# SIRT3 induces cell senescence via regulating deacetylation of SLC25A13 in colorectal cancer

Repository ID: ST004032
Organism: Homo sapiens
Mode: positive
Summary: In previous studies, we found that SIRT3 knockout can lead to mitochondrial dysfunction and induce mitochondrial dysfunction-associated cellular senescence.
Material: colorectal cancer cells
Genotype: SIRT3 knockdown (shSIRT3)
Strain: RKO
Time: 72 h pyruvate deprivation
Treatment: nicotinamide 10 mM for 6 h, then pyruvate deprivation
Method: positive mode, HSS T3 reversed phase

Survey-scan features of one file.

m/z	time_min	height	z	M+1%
429.188	10.79	3.5e6	1	27
297.132	10.79	1.2e6	-	-
338.259	10.79	1.1e6	-	-
214.252	10.79	9.9e5	-	-
469.181	10.79	8.3e5	-	-
434.337	10.81	5.2e5	-	-
195.064	10.82	1.9e6	-	-
316.283	10.82	4.0e5	-	-
255.158	10.82	3.9e5	-	-
270.314	10.84	1.1e6	-	-
325.167	10.84	1.1e6	2	42
294.157	10.84	4.5e5	-	-
328.319	10.84	3.2e5	-	-
102.091	10.85	1.8e6	-	-
272.293	10.85	8.5e5	-	-
416.153	10.87	1.3e6	1	24
100.510	10.87	5.3e5	-	-
288.252	10.87	5.1e5	-	-
399.126	10.87	4.4e5	-	-
284.293	10.89	3.3e6	1	23
447.199	10.89	2.7e6	1	25
470.285	10.89	1.3e6	-	-
421.108	10.89	7.1e5	-	-
133.064	10.89	7.0e5	-	-
469.181	10.89	6.7e5	-	-
444.184	10.89	6.0e5	-	-
139.111	10.89	4.9e5	-	-
499.444	10.89	3.9e5	-	-
316.319	10.90	3.7e6	1	21
228.267	10.90	9.9e5	-	-
342.298	10.90	8.1e5	-	-
286.309	10.90	6.8e5	-	-
495.325	10.90	3.1e5	-	-
236.140	10.92	1.4e6	-	-
440.275	10.92	9.4e5	-	-
473.338	10.92	5.3e5	1	30
326.213	10.93	4.0e6	1	24
512.332	10.93	3.9e6	1	30
412.303	10.93	1.2e6	2	48
372.309	10.93	7.7e5	-	-
244.226	10.93	7.4e5	-	-
306.277	10.93	7.0e5	-	-
238.137	10.93	4.6e5	-	-
271.153	10.93	4.0e5	-	-
110.522	10.95	1.2e6	-	-
212.236	10.95	6.1e5	-	-
185.083	10.95	5.6e5	-	-
130.521	10.95	4.5e5	-	-
422.288	10.95	4.3e5	-	-
91.054	10.96	2.0e6	-	-
332.314	10.96	4.3e5	-	-
114.016	10.96	3.9e5	-	-
762.524	10.96	3.7e5	-	-
120.025	10.98	2.1e6	-	-
435.165	10.98	9.7e5	-	-
436.353	10.98	4.6e5	-	-
313.235	10.98	3.7e5	-	-
627.531	10.98	3.4e5	-	-
446.733	10.98	3.2e5	-	-
345.085	11.00	3.5e6	1	21
256.298	11.00	2.9e6	1	19
88.022	11.00	2.5e6	-	-
83.086	11.00	6.4e5	-	-
437.163	11.00	5.7e5	-	-
314.304	11.00	4.4e5	-	-
188.125	11.00	3.7e5	-	-
352.305	11.01	4.3e6	-	-
111.522	11.01	2.0e6	-	-
190.049	11.01	1.2e6	-	-
155.153	11.01	9.9e5	-	-
482.322	11.01	8.0e5	-	-
466.327	11.03	4.6e6	-	-
273.252	11.03	2.6e6	1	19
193.158	11.03	2.4e6	1	14
211.168	11.03	1.8e6	1	23
175.147	11.03	1.7e6	-	-
354.335	11.03	1.5e6	-	-
229.179	11.03	7.1e5	-	-
398.324	11.03	6.1e5	-	-
338.174	11.03	5.6e5	-	-
625.515	11.03	4.5e5	1	47
366.305	11.03	3.9e5	-	-
202.112	11.03	3.7e5	-	-
205.085	11.03	3.5e5	-	-
772.933	11.03	3.4e5	-	-
95.086	11.04	1.5e6	-	-
251.252	11.04	3.5e5	-	-
266.150	11.04	3.3e5	-	-
813.543	11.06	4.4e5	-	-
143.980	11.06	3.8e5	-	-
696.257	11.06	3.7e5	-	-
150.091	11.06	3.6e5	-	-
467.330	11.07	1.2e6	1	18
358.275	11.07	4.4e5	-	-
97.514	11.07	3.8e5	-	-
701.212	11.07	3.7e5	-	-
178.990	11.07	3.1e5	-	-
98.961	11.07	3.0e5	-	-
156.990	11.09	3.9e6	1	5
272.220	11.09	3.6e6	1	15
